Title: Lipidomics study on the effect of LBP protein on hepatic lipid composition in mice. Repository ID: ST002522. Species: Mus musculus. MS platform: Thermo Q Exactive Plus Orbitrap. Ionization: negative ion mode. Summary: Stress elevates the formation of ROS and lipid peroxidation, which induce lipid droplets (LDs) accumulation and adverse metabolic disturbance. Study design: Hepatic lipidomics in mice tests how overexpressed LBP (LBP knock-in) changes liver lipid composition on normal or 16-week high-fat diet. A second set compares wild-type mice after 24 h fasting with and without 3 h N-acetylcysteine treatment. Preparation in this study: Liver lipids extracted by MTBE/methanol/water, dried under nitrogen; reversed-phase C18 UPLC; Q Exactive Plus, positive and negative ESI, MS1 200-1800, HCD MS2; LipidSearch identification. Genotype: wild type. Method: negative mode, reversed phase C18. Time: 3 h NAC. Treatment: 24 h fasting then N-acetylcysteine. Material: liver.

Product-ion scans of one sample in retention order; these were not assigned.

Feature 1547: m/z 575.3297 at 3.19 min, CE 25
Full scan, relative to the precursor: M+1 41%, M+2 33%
# mass, Abundance
100.0609, 4
103.0015, 5
226.8358, 16
240.9456, 6
277.1227, 100
301.2183, 9
507.3290, 6
575.3279, 9

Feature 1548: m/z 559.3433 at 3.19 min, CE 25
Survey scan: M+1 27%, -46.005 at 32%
# mass, Abundance
95.0506, 10
104.9010, 10
127.0678, 9
157.1466, 11
194.0819, 10
277.1230, 100
301.2154, 30

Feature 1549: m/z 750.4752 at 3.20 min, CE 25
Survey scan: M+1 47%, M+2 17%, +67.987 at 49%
# mass, Abundance
99.9248, 12
110.9475, 3
116.9275, 3
157.9671, 9
168.0609, 3
255.2330, 19
281.2486, 19
301.2229, 9
384.1992, 3
412.1940, 4
422.2140, 6
438.2094, 5
677.4466, 18
750.4756, 100

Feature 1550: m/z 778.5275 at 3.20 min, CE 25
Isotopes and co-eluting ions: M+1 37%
# mass, Abundance
106.0235, 7
191.9440, 7
255.2313, 59
281.2481, 89
282.2518, 19
301.2182, 10
382.0850, 7
555.7481, 8
604.7560, 6
693.5430, 49
778.5291, 100

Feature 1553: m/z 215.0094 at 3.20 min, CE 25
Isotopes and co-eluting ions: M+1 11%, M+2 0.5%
# mass, Abundance
214.9608, 1
214.9702, 1
215.0093, 100
215.0480, 1
215.0586, 1
215.1278, 1

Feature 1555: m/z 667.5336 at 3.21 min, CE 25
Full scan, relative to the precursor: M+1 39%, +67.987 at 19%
# mass, Abundance
255.2327, 100
256.2361, 5
667.5336, 34

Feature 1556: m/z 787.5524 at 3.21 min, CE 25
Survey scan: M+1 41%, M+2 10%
# mass, Abundance
281.2484, 100
282.2525, 4
719.5651, 52

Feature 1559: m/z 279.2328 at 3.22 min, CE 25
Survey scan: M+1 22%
# mass, Abundance
279.1238, 1
279.1622, 3
279.2328, 100

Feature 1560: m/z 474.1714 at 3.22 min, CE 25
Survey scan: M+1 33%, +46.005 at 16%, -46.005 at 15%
# mass, Abundance
99.9246, 100
115.9197, 80
144.9231, 36
190.9635, 52
227.2210, 35
301.2163, 26
320.0592, 17
357.1715, 21
384.1875, 33
401.1619, 22
429.1721, 44
430.1910, 57

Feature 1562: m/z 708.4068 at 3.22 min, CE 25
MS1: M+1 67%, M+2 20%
# mass, Abundance
99.9246, 22
115.9196, 11
116.9274, 21
379.1584, 100
393.1394, 4
425.1414, 8
429.1738, 57

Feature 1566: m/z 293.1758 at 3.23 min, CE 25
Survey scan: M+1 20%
# mass, Abundance
193.1590, 8
220.1465, 18
221.1542, 73
236.1050, 100
249.1863, 5
293.1783, 95

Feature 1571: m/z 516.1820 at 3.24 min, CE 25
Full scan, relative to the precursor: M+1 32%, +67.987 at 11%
# mass, Abundance
99.9245, 77
115.9197, 100
116.9275, 33
144.9226, 24
161.8927, 29
174.9551, 54
175.9403, 35
242.9420, 27
301.2023, 29
301.2369, 44
367.0443, 32
380.1618, 41
503.1765, 39
516.1819, 43

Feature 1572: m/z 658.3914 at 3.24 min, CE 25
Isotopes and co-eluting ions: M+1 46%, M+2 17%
# mass, Abundance
99.9247, 8
115.9196, 4
116.9275, 11
379.1580, 100
393.1378, 4

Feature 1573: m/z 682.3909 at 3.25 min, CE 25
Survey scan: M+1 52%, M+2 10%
# mass, Abundance
99.9248, 26
115.9197, 13
116.9272, 16
174.9543, 4
253.0166, 4
379.1582, 100
403.1582, 66

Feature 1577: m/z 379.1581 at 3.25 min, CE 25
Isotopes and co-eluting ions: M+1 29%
# mass, Abundance
99.9247, 21
100.9324, 3
115.9197, 9
116.9275, 29
174.9554, 4
317.1578, 2
335.1686, 3
361.1476, 3
367.1571, 2
375.1277, 4
379.1581, 100

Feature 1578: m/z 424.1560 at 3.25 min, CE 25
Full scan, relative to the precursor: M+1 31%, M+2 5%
# mass, Abundance
99.9247, 83
100.9326, 9
115.9196, 90
116.9274, 19
144.9225, 32
379.1581, 100
393.1373, 4

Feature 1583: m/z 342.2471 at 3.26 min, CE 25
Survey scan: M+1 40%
# mass, Abundance
77.0679, 33
83.0808, 39
139.1790, 35
226.8535, 100
236.1387, 37
293.2545, 45
300.1188, 48
301.2058, 49
301.2388, 50

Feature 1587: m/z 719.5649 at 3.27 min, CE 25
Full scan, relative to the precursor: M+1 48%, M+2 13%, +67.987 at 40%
# mass, Abundance
281.2484, 100
282.2515, 4
719.5651, 29

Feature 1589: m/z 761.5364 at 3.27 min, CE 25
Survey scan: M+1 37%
# mass, Abundance
255.2327, 64
281.2484, 77
693.5490, 100
761.5340, 5

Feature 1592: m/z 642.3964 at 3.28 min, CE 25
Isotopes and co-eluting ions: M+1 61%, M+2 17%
# mass, Abundance
99.9247, 13
279.2325, 13
362.1553, 83
395.1527, 13
642.3961, 100

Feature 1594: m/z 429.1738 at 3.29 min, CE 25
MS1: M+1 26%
# mass, Abundance
99.0072, 5
99.9247, 98
100.9323, 8
115.9197, 90
116.9275, 59
172.9538, 9
229.2722, 5
255.2308, 9
280.0410, 6
281.0486, 6
301.2271, 4
371.1566, 7
425.1425, 21
429.1740, 100

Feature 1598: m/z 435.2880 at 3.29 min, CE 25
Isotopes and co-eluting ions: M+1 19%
# mass, Abundance
78.9578, 4
110.9843, 9
167.0107, 23
267.2690, 8
403.2597, 2
435.2881, 100

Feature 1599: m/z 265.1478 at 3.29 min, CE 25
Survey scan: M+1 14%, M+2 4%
# mass, Abundance
96.9590, 6
265.1477, 100

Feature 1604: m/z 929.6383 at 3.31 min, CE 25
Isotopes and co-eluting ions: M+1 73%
# mass, Abundance
196.0375, 7
464.3145, 100

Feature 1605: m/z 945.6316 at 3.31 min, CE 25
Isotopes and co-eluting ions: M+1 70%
# mass, Abundance
196.0378, 12
283.2643, 62
464.3144, 100
480.3096, 83

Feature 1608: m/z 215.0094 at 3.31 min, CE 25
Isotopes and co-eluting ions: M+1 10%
# mass, Abundance
215.0093, 100
215.0482, 1
215.0585, 1
215.1269, 1

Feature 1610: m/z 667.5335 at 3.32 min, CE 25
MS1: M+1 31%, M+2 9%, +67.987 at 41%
# mass, Abundance
255.2328, 100
256.2360, 5
667.5334, 36

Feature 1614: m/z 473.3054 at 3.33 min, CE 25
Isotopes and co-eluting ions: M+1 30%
# mass, Abundance
180.0177, 1
188.9014, 2
301.2332, 2
473.3058, 100

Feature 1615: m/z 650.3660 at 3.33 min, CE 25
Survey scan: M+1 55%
# mass, Abundance
112.9846, 100
174.9554, 15
187.0969, 6
242.9441, 19
301.2351, 22
310.9295, 8

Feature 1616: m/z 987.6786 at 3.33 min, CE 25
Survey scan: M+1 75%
# mass, Abundance
196.0374, 6
464.3146, 100
